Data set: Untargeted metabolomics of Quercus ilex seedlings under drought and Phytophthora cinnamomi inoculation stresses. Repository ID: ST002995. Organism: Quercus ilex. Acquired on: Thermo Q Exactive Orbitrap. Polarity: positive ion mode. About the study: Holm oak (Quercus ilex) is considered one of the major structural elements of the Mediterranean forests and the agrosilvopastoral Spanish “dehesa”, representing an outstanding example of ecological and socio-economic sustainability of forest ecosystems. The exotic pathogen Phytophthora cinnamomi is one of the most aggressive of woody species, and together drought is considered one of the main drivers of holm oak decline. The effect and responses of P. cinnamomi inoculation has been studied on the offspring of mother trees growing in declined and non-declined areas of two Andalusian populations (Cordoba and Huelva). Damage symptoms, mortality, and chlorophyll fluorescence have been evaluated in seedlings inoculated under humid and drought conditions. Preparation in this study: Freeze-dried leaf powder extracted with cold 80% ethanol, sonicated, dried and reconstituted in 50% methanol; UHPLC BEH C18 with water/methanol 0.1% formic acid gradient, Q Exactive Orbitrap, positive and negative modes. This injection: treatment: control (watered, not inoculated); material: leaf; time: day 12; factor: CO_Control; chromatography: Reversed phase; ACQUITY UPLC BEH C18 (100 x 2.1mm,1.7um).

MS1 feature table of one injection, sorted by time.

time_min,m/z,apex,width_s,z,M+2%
0.19,116.986,3.0e6,11,-,-
0.24,120.966,1.4e6,22,-,-
0.29,118.086,6.5e6,23,-,-
0.36,132.958,3.7e6,3,-,-
0.36,104.963,3.6e6,23,-,-
0.36,161.969,3.1e6,23,-,-
0.36,141.958,3.1e6,3,-,-
0.36,150.969,2.5e6,3,-,-
0.36,175.985,2.5e6,22,-,-
0.36,118.979,1.9e6,23,-,-
0.36,116.972,1.7e6,23,-,-
0.36,164.984,1.6e6,3,-,-
0.37,191.972,4.2e6,3,-,-
0.37,196.003,3.4e6,23,-,-
0.37,167.971,2.6e6,23,-,-
0.38,125.039,1.0e7,1,-,-
0.38,198.985,1.3e7,1,-,-
0.38,184.969,1.1e7,2,-,-
0.38,149.002,1.0e7,2,-,-
0.38,111.023,8.3e6,3,-,-
0.38,202.980,4.6e6,1,-,-
0.38,139.018,4.4e6,2,-,-
0.38,216.996,4.0e6,2,-,-
0.38,170.990,3.8e6,2,-,-
0.38,93.012,2.5e6,3,-,-
0.38,156.974,2.4e6,1,-,-
0.38,185.006,2.4e6,1,-,-
0.38,167.013,2.2e6,3,-,-
0.38,186.967,2.1e6,2,-,-
0.38,200.983,2.1e6,1,-,-
0.38,181.028,1.5e6,2,-,-
0.38,207.985,1.5e6,2,-,-
0.39,135.038,7.0e6,1,-,-
0.39,284.970,3.8e6,2,1,35
0.39,270.955,3.6e6,2,-,-
0.39,100.024,8.5e6,1,-,-
0.39,206.993,2.6e6,3,-,-
0.39,192.977,2.0e6,3,-,-
0.39,122.081,1.6e6,3,-,-
0.40,304.969,1.5e6,3,-,-
0.40,261.045,1.5e6,3,-,-
0.40,124.014,1.1e7,3,1,-
0.40,160.045,1.0e7,3,1,-
0.40,166.025,7.0e6,3,1,-
0.40,174.061,4.0e6,3,-,-
0.40,149.972,3.9e6,3,-,-
0.40,174.024,3.8e6,3,-,-
0.40,231.035,3.8e6,3,-,-
0.40,92.025,3.7e6,3,-,-
0.40,166.986,3.4e6,3,-,-
0.40,330.931,3.3e6,2,1,-
0.40,118.408,3.0e6,1,-,-
0.40,106.963,3.0e6,3,-,-
0.40,119.635,2.8e6,2,-,-
0.40,314.953,2.6e6,2,-,-
0.40,181.002,2.4e6,3,-,-
0.40,416.952,2.3e6,2,-,-
0.40,249.045,2.2e6,3,-,-
0.40,262.992,2.2e6,3,-,-
0.40,138.991,2.1e6,3,-,-
0.40,133.763,1.6e6,2,-,-
0.40,132.311,1.6e6,2,-,-
0.40,410.923,1.5e6,2,-,-
0.41,241.999,1.5e7,3,1,33
0.41,286.958,1.3e7,2,-,-
0.41,114.040,1.3e7,3,1,14
0.41,143.997,1.1e7,3,-,-
0.41,234.961,9.9e6,2,1,17
0.41,100.024,9.7e6,2,-,-
0.41,256.015,8.3e6,2,1,30
0.41,159.050,7.6e6,2,1,16
0.41,300.974,6.8e6,2,-,-
0.41,115.988,5.7e6,3,1,53
0.41,109.034,5.5e6,3,1,25
0.41,400.938,5.4e6,3,-,-
0.41,288.955,5.1e6,2,1,17
0.41,382.927,5.0e6,2,-,-
0.41,93.021,4.3e6,3,-,-
0.41,236.994,4.2e6,2,-,-
0.41,222.978,4.0e6,2,-,-
0.41,170.029,3.2e6,3,-,-
0.41,402.936,2.8e6,3,-,-
0.41,301.975,2.5e6,3,-,-
0.41,239.966,2.2e6,2,-,-
0.41,415.955,2.1e6,2,-,-
0.41,251.160,1.9e6,3,-,-
0.41,77.008,1.7e6,3,-,-
0.41,124.973,1.7e6,2,-,-
0.41,149.953,1.6e6,3,-,-
0.41,190.988,1.6e6,2,-,-
0.41,141.039,1.6e6,2,-,-
0.41,399.907,1.6e6,2,-,-
0.41,272.943,1.5e6,4,-,-
0.41,251.010,1.5e6,2,-,-
0.41,256.929,1.4e6,2,-,-
0.41,182.962,1.3e7,3,1,29
0.41,248.976,1.1e7,3,1,15
0.41,152.046,1.0e7,3,1,-
0.41,129.003,7.7e6,3,-,-
0.41,223.989,7.1e6,2,1,23
0.41,268.947,6.7e6,2,-,-
0.41,198.940,6.4e6,2,-,-
0.41,82.014,6.4e6,3,-,-
0.41,70.979,6.3e6,3,-,-
0.41,73.013,6.0e6,3,-,-
0.41,115.024,6.0e6,3,1,18
0.41,140.961,5.6e6,3,-,-
0.41,152.009,4.6e6,3,1,-
0.41,401.939,3.4e6,2,-,-
0.41,173.066,3.3e6,3,-,-
0.41,398.905,3.3e6,2,-,-
0.41,162.030,3.3e6,3,-,-
0.41,496.908,3.0e6,2,-,-
0.41,497.909,2.7e6,2,-,-
0.41,144.981,2.6e6,3,-,-
0.41,383.929,2.6e6,2,-,-
0.41,269.948,2.6e6,2,-,-
0.41,157.015,2.6e6,2,-,-
0.41,124.024,2.5e6,2,-,-
0.41,70.998,2.5e6,3,-,-
0.41,117.946,2.5e6,3,-,-
0.41,260.994,2.4e6,2,-,-
0.41,88.952,2.4e6,3,-,-
0.41,152.036,2.4e6,3,-,-
0.41,72.081,2.3e6,2,-,-
0.41,89.107,2.3e6,2,-,-
0.41,384.925,2.3e6,2,-,-
0.41,156.050,2.3e6,2,-,-
0.41,118.035,2.1e6,3,-,-
0.41,328.969,2.1e6,2,-,-
0.41,312.920,2.0e6,2,-,-
0.41,140.952,1.9e6,3,-,-
0.41,245.941,1.8e6,2,-,-
0.41,108.962,1.8e6,2,-,-
0.41,231.926,1.7e6,2,-,-
0.41,263.952,1.7e6,2,-,-
0.41,346.979,1.6e6,3,-,-
0.41,155.029,1.6e6,3,-,-
0.41,468.913,1.6e6,2,-,-
0.41,158.972,1.6e6,3,-,-
0.41,498.907,1.6e6,2,-,-
0.41,332.964,1.6e6,2,-,-
0.41,258.928,1.5e6,2,-,-
0.41,240.953,1.5e6,2,-,-
0.41,249.936,1.5e6,2,-,-
0.41,426.900,1.5e6,2,-,-
0.42,131.961,6.5e6,3,-,-
0.42,287.959,4.7e6,3,-,-
0.42,414.954,4.1e6,2,-,-
0.42,127.034,3.5e6,3,-,-
0.42,302.971,2.7e6,2,-,-
0.42,270.945,2.5e6,2,-,-
0.42,171.991,2.4e6,3,-,-
0.42,141.014,2.2e6,2,-,-
0.42,162.043,2.1e6,3,-,-
0.42,163.987,2.0e6,3,-,-
0.42,344.946,1.9e6,3,-,-
0.42,403.937,1.7e6,2,-,-
0.42,132.050,1.7e6,3,-,-
0.42,188.040,1.7e6,3,-,-
0.42,177.007,1.5e6,3,-,-
0.43,199.107,6.8e6,2,-,-
0.43,164.074,6.5e6,1,-,-
0.43,156.042,2.3e6,1,-,-
0.43,268.960,2.1e6,1,-,-
0.43,154.980,1.5e6,1,-,-
0.43,304.892,1.1e7,1,-,-
0.43,236.904,9.4e6,2,1,26
0.43,243.093,6.3e6,2,-,-
0.43,288.918,5.1e6,1,-,-
0.43,265.075,3.3e6,1,-,-
0.43,306.890,3.1e6,1,-,-
0.43,220.930,2.8e6,1,-,-
0.43,175.144,2.7e6,3,-,-
0.43,204.957,2.6e6,1,-,-
0.43,334.911,2.2e6,1,-,-
0.43,440.867,2.0e6,1,-,-
0.43,417.024,1.9e6,1,-,-
0.43,169.094,1.6e6,2,-,-
0.43,356.905,1.5e6,1,-,-
0.43,185.068,1.5e6,2,-,-
0.43,136.969,1.5e6,1,-,-
0.44,242.925,1.0e7,2,-,-
0.44,276.871,9.0e6,1,-,-
0.44,90.976,7.2e6,2,-,-
0.44,349.230,5.4e6,1,-,-
0.44,388.853,3.8e6,1,-,-
0.44,432.998,3.5e6,1,-,-
0.44,456.840,3.3e6,1,-,-
0.44,372.879,3.2e6,1,-,-
0.44,472.815,2.7e6,1,-,-
0.44,226.951,2.3e6,1,-,-
0.44,404.827,1.7e6,1,-,-
0.44,387.186,1.5e6,1,-,-
0.44,70.065,1.5e6,2,-,-
0.44,390.851,1.5e6,1,-,-
0.44,158.963,1.4e6,3,-,-
0.44,223.024,1.4e6,1,-,-
0.44,106.950,1.1e7,2,-,-
0.44,342.860,7.8e6,1,-,-
